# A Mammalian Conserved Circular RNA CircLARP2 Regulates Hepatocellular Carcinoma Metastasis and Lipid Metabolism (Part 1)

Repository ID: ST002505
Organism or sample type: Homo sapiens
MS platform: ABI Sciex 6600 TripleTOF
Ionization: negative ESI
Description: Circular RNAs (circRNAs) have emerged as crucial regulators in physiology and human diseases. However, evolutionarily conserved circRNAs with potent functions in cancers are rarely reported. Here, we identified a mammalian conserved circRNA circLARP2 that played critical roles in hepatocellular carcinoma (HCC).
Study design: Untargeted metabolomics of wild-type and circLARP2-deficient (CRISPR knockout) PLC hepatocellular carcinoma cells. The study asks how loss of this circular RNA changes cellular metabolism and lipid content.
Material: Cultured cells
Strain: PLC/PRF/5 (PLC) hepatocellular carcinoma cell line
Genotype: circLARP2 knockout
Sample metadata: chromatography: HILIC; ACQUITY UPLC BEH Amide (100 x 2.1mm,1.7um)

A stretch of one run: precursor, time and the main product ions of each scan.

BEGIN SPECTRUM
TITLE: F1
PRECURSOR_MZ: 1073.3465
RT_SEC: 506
No.	MZ	int %
1	989.311	100
2	485.153	25
3	1031.305	25
4	647.196	20
5	467.141	15
6	503.160	15
7	179.054	10
8	341.103	10
9	575.174	10
10	629.206	10
END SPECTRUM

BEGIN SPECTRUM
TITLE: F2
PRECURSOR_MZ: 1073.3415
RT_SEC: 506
No.	MZ	int %
1	1073.335	100
2	989.316	26
3	485.148	12
4	647.204	6
5	503.161	4
6	575.178	4
7	467.135	3
8	990.324	3
9	341.103	2
10	629.186	2
END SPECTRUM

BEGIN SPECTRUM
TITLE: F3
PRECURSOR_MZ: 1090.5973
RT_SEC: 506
No.	MZ	int %
1	1031.319	100
2	1073.316	67
3	1090.584	42
4	989.321	16
5	989.294	8
6	989.259	6
7	485.148	5
8	647.200	5
9	989.369	5
10	161.045	3
END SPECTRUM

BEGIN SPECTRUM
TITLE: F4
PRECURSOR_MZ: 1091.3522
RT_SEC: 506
No.	MZ	int %
1	1091.350	100
2	1031.338	60
3	1073.344	40
4	989.312	14
5	1032.317	6
6	647.196	6
7	1032.358	5
8	1074.320	4
9	485.145	2
10	989.259	2
END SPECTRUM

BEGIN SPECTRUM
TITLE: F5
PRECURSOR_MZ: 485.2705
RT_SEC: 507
No.	MZ	int %
1	119.034	100
2	221.067	100
3	89.025	50
4	101.023	50
5	113.021	50
6	168.040	50
7	242.947	50
END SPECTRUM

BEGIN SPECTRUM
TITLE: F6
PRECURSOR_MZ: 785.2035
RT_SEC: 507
No.	MZ	int %
1	741.422	100
2	96.966	67
3	194.945	67
4	96.972	33
5	280.029	33
6	485.191	33
END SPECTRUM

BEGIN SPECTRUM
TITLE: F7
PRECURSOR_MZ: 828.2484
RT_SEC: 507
No.	MZ	int %
1	280.031	100
2	96.970	31
3	646.160	31
4	463.099	21
5	628.139	21
6	78.956	10
7	485.163	10
8	628.164	10
9	644.971	10
10	646.117	10
END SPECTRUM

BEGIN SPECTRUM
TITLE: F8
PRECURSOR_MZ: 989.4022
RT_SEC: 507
No.	MZ	int %
1	989.409	100
2	485.154	24
3	647.211	14
4	161.042	10
5	161.054	10
6	280.036	10
7	341.113	10
8	413.118	10
9	467.132	10
10	467.156	10
END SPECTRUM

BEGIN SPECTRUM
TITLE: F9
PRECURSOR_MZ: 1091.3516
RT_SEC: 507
No.	MZ	int %
1	1091.354	100
2	1031.338	65
3	1073.344	40
4	1032.331	14
5	1032.349	10
6	1074.343	10
7	989.321	9
8	1032.376	4
9	1087.903	4
10	485.129	3
END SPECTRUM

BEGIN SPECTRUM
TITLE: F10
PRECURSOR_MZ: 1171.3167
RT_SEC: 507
No.	MZ	int %
1	1171.328	100
2	1091.354	27
3	989.347	16
4	485.145	11
5	989.312	11
6	1031.306	11
7	1031.342	11
8	1073.326	11
9	1074.371	11
10	1091.298	11
END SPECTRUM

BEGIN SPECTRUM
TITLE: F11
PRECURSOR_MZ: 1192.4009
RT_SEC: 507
No.	MZ	int %
1	1091.331	100
2	1073.330	21
3	1092.366	16
4	1192.409	16
5	1031.315	11
6	1073.303	11
7	1092.325	11
8	194.947	5
9	989.321	5
10	989.365	5
END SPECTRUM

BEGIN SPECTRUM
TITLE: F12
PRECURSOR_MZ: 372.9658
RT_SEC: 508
No.	MZ	int %
1	59.015	100
2	78.958	75
3	111.010	75
4	91.023	50
5	112.049	50
6	198.950	50
7	96.961	25
8	112.034	25
9	170.061	25
END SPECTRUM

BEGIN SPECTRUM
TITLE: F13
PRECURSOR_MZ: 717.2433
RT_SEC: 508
No.	MZ	int %
1	717.251	100
2	485.210	57
3	168.038	43
4	485.191	43
5	122.988	29
6	179.053	29
7	485.145	29
8	493.178	29
9	515.142	29
10	606.672	29
END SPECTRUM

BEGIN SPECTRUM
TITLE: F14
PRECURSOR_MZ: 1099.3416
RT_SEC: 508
No.	MZ	int %
1	1099.340	100
2	916.192	7
3	916.048	4
4	916.928	4
5	1079.735	4
6	1081.282	4
END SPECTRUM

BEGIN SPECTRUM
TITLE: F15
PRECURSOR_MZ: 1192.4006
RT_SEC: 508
No.	MZ	int %
1	1091.360	100
2	1073.322	12
3	1092.362	12
4	1092.339	9
5	1174.188	9
6	1192.415	9
7	1073.354	6
8	194.946	3
9	629.186	3
10	808.064	3
END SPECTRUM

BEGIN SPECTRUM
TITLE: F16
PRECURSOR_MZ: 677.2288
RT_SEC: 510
No.	MZ	int %
1	179.055	100
2	596.690	44
3	323.098	31
4	383.116	27
5	341.108	20
6	263.074	18
7	221.071	16
8	161.042	11
9	557.300	11
10	342.111	9
END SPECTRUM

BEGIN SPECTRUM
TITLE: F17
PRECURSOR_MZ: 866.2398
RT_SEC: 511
No.	MZ	int %
1	280.033	100
2	96.972	67
3	78.958	22
4	176.932	22
5	194.943	22
6	585.053	22
7	682.996	22
8	682.967	14
9	866.229	14
10	179.062	7
END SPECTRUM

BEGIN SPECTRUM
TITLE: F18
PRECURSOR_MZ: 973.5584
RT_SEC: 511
No.	MZ	int %
1	973.553	100
2	96.969	9
3	811.222	6
4	194.945	3
5	280.028	3
6	607.028	3
7	790.067	3
8	791.102	3
9	970.513	3
END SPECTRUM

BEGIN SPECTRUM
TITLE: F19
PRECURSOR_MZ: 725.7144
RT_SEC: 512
No.	MZ	int %
1	96.973	100
2	78.955	49
3	575.197	33
4	125.018	16
5	323.093	16
6	383.118	16
7	629.182	16
8	647.157	16
END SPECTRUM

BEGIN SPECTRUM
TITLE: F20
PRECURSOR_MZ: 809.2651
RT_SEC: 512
No.	MZ	int %
1	323.108	100
2	485.147	100
3	647.192	100
4	809.274	100
5	96.966	67
6	179.056	67
7	341.108	67
8	413.140	67
9	647.171	67
10	665.203	67
END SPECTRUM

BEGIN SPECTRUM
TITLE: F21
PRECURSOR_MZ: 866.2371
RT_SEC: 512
No.	MZ	int %
1	280.033	100
2	96.972	80
3	194.943	80
4	78.958	60
5	176.936	60
6	682.973	40
7	281.038	20
8	323.093	20
9	665.203	20
10	683.241	20
END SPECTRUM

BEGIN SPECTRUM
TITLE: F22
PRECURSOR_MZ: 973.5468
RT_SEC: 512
No.	MZ	int %
1	973.556	100
2	914.291	5
END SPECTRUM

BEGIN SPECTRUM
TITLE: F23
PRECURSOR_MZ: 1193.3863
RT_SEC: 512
No.	MZ	int %
1	1193.388	100
2	973.548	1
3	973.578	1
4	973.605	1
5	1133.356	1
6	1157.217	1
7	1175.163	1
8	1189.586	1
9	1189.644	1
END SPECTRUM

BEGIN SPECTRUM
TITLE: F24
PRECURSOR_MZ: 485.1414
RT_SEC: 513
No.	MZ	int %
1	221.060	100
2	179.050	38
3	198.916	38
4	309.079	38
5	78.959	25
6	96.967	25
7	119.034	25
8	143.083	25
9	168.047	25
10	178.029	25
END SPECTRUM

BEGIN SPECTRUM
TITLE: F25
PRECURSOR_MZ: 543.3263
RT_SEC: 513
No.	MZ	int %
1	485.194	100
2	96.965	50
3	176.936	50
4	215.107	50
5	215.122	50
6	221.062	50
7	360.862	50
8	360.961	50
9	526.255	50
END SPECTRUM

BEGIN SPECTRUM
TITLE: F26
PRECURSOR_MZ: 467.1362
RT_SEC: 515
No.	MZ	int %
1	125.023	100
2	128.029	67
3	143.052	67
4	179.049	67
5	221.064	67
6	254.079	67
7	59.014	33
8	78.960	33
9	89.023	33
10	101.021	33
END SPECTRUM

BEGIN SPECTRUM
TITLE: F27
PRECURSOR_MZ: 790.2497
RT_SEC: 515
No.	MZ	int %
1	647.192	100
2	125.023	60
3	179.052	40
4	263.074	40
5	323.085	40
6	485.138	40
7	647.217	40
8	119.035	20
9	221.060	20
10	323.103	20
END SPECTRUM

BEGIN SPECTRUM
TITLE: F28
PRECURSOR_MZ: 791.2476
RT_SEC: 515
No.	MZ	int %
1	647.196	100
2	647.231	67
3	791.243	36
4	125.028	33
5	179.062	23
6	161.045	14
7	168.047	14
8	323.093	14
9	341.108	14
10	467.129	14
END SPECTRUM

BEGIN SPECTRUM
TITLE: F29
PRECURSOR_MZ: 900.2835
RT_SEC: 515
No.	MZ	int %
1	96.970	100
2	323.105	100
3	791.235	67
4	870.285	67
5	179.052	33
6	221.060	33
7	413.126	33
8	467.141	33
9	647.192	33
10	778.767	33
END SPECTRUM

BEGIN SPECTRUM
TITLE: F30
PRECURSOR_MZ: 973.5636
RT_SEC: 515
No.	MZ	int %
1	973.569	100
2	900.281	6
3	901.272	6
END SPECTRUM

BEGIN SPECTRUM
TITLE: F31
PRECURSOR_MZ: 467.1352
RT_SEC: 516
No.	MZ	int %
1	78.959	100
2	125.025	100
3	89.021	50
4	134.046	50
5	161.045	50
6	179.041	50
7	221.064	50
8	272.081	50
9	304.050	50
10	314.047	50
END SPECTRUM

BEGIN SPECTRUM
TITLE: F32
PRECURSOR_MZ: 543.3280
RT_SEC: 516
No.	MZ	int %
1	179.056	100
2	145.098	50
3	514.281	50
END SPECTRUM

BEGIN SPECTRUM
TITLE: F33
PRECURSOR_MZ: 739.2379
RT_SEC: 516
No.	MZ	int %
1	739.238	100
2	179.043	50
3	179.054	50
4	467.074	50
5	485.135	50
6	543.304	50
7	679.229	50
8	706.307	50
END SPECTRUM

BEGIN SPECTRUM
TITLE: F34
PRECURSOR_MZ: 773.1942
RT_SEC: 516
No.	MZ	int %
1	773.201	100
2	611.140	60
3	729.365	40
4	125.020	20
5	306.082	20
6	647.167	20
7	647.196	20
8	685.344	20
9	729.392	20
END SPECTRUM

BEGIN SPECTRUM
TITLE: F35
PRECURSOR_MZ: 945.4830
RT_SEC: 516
No.	MZ	int %
1	809.277	100
2	467.132	50
3	485.135	50
4	665.200	50
5	927.440	50
END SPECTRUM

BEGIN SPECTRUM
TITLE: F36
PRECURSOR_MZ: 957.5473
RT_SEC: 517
No.	MZ	int %
1	957.542	100
2	96.969	14
3	216.931	6
4	907.718	5
5	908.764	5
6	927.540	5
7	78.960	3
8	194.949	3
9	927.574	3
10	939.996	3
END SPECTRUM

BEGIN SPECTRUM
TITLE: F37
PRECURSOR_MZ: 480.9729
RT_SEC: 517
No.	MZ	int %
1	444.950	100
2	306.075	41
3	143.047	19
4	304.063	18
5	272.089	13
6	158.923	11
7	254.082	11
8	78.956	7
9	128.028	7
10	175.997	7
END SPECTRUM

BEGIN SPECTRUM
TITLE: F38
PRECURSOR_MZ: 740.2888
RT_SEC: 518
No.	MZ	int %
1	740.286	100
2	706.300	23
3	155.043	22
4	433.096	5
5	611.143	5
6	401.130	4
7	435.108	3
8	435.111	3
9	467.089	3
10	539.916	3
END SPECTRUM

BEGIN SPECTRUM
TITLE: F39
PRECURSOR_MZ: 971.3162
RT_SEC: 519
No.	MZ	int %
1	971.318	100
2	899.287	73
3	827.265	57
4	485.142	31
5	341.100	24
6	899.237	24
7	941.289	24
8	953.281	24
9	467.147	16
10	740.279	16
END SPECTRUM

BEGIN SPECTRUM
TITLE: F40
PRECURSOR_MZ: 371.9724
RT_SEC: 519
No.	MZ	int %
1	111.009	100
2	59.011	40
3	197.949	40
4	78.958	20
5	96.966	20
6	154.990	20
7	198.000	20
8	243.035	20
END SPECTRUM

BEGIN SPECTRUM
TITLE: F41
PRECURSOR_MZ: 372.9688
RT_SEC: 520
No.	MZ	int %
1	111.007	100
2	198.950	28
3	154.999	18
4	59.013	13
5	78.956	13
6	85.030	13
7	112.039	13
8	199.010	13
9	67.017	9
10	96.969	9
END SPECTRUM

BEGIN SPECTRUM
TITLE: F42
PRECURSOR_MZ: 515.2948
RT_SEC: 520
No.	MZ	int %
1	515.298	100
2	400.270	70
3	382.255	20
4	114.021	9
5	111.013	6
6	131.042	6
7	201.132	6
8	272.170	6
9	497.274	6
10	96.007	3
END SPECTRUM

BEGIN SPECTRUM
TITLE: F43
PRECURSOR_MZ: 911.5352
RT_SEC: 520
No.	MZ	int %
1	911.540	100
2	400.278	6
3	485.154	6
4	515.279	6
5	400.259	3
6	516.281	3
7	565.049	3
8	639.928	3
9	668.132	3
10	748.098	3
END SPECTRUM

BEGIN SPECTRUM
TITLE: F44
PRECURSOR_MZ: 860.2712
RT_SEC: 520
No.	MZ	int %
1	860.266	100
2	503.160	51
3	485.144	30
4	740.286	30
5	341.105	20
6	467.156	20
7	486.147	20
8	545.175	20
9	647.185	20
10	647.217	20
END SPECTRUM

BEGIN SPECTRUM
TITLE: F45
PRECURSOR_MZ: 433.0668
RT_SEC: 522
No.	MZ	int %
1	280.068	100
2	314.064	80
3	346.030	60
4	128.032	40
5	257.044	40
6	262.058	40
7	347.029	40
8	78.954	20
9	96.960	20
10	146.007	20
END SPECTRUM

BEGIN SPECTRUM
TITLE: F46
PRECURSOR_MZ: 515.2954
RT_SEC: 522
No.	MZ	int %
1	515.288	100
2	400.266	59
3	382.252	12
4	215.152	6
5	114.021	5
6	131.045	5
7	166.094	3
8	497.273	3
9	201.128	2
10	272.169	2
END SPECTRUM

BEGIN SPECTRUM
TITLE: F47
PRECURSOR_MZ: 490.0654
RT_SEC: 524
No.	MZ	int %
1	296.054	100
2	490.058	100
3	166.970	80
4	314.061	80
5	472.049	80
6	78.958	60
7	280.068	60
8	410.084	60
9	59.017	40
10	96.966	40
END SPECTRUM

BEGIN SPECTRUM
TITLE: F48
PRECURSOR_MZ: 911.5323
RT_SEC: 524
No.	MZ	int %
1	911.534	100
2	565.034	4
3	565.054	4
4	748.105	4
5	96.974	2
6	728.849	2
7	782.473	2
8	893.883	2
9	176.939	1
10	194.945	1
END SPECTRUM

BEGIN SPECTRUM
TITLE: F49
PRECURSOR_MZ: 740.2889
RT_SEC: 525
No.	MZ	int %
1	740.290	100
2	706.308	25
3	155.046	12
4	707.301	4
5	111.058	2
6	611.154	2
7	723.265	2
8	737.956	2
9	285.059	1
10	689.264	1
END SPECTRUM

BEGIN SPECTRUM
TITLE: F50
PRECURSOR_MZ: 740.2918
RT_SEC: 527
No.	MZ	int %
1	740.282	100
2	706.304	28
3	155.046	12
4	707.309	3
5	611.147	1
6	694.268	1
7	723.246	1
8	285.054	1
9	401.125	1
10	517.901	1
END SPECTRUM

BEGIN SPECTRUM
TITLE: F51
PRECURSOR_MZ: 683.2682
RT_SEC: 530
No.	MZ	int %
1	261.134	100
2	605.291	93
3	639.274	12
4	343.143	8
5	412.201	6
6	490.168	5
7	150.059	5
8	430.206	5
9	606.287	5
10	119.032	4
END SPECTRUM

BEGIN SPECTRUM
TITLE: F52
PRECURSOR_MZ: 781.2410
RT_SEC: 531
No.	MZ	int %
1	605.291	100
2	683.264	78
3	261.124	18
4	412.195	12
5	562.733	12
6	579.918	12
7	606.287	12
8	96.962	6
9	165.064	6
10	244.102	6
END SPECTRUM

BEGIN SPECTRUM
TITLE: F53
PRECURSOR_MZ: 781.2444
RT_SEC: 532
No.	MZ	int %
1	683.260	100
2	605.301	82
3	261.127	28
4	396.845	9
5	412.190	9
6	580.751	9
7	660.024	9
8	684.256	9
9	684.293	9
10	114.059	6
END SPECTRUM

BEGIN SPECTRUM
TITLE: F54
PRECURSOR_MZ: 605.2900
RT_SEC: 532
No.	MZ	int %
1	384.988	100
2	402.996	44
3	282.038	29
4	362.003	24
5	261.124	22
6	323.019	19
7	300.050	11
8	272.963	7
9	219.111	6
10	158.928	5
END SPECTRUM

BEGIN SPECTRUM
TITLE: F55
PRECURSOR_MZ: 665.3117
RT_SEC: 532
No.	MZ	int %
1	261.129	100
2	605.284	22
3	606.058	13
4	150.055	6
5	318.879	6
6	119.032	5
7	219.101	5
8	412.184	5
9	430.209	5
10	89.023	3
END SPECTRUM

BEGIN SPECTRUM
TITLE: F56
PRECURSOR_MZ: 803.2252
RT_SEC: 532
No.	MZ	int %
1	803.221	100
2	683.267	25
3	725.239	25
4	381.094	19
5	605.277	19
6	610.116	19
7	683.242	19
8	743.275	19
9	785.196	19
10	606.273	12
END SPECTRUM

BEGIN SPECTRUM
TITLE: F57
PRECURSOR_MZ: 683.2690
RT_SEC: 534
No.	MZ	int %
1	261.129	100
2	605.284	85
3	683.271	14
4	412.187	9
5	343.146	8
6	150.054	6
7	262.138	5
8	606.280	5
9	639.281	5
10	262.125	4
END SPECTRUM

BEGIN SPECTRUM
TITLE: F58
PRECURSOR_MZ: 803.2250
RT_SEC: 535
No.	MZ	int %
1	803.225	100
2	605.294	17
3	683.260	13
4	381.088	11
5	270.020	9
6	725.247	9
7	610.126	7
8	261.127	4
9	532.154	4
10	743.294	4
END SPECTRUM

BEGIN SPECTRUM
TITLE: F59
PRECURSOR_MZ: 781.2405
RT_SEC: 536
No.	MZ	int %
1	683.271	100
2	605.287	84
3	261.131	17
4	639.270	8
5	396.873	5
6	580.768	5
7	598.778	5
8	606.290	5
9	659.988	5
10	684.252	5
END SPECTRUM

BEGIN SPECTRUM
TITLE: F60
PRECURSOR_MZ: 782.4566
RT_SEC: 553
No.	MZ	int %
1	782.458	100
2	684.277	13
3	606.290	6
4	746.638	5
5	78.965	3
6	261.124	3
7	562.026	3
8	606.318	3
9	640.272	3
10	659.995	3
END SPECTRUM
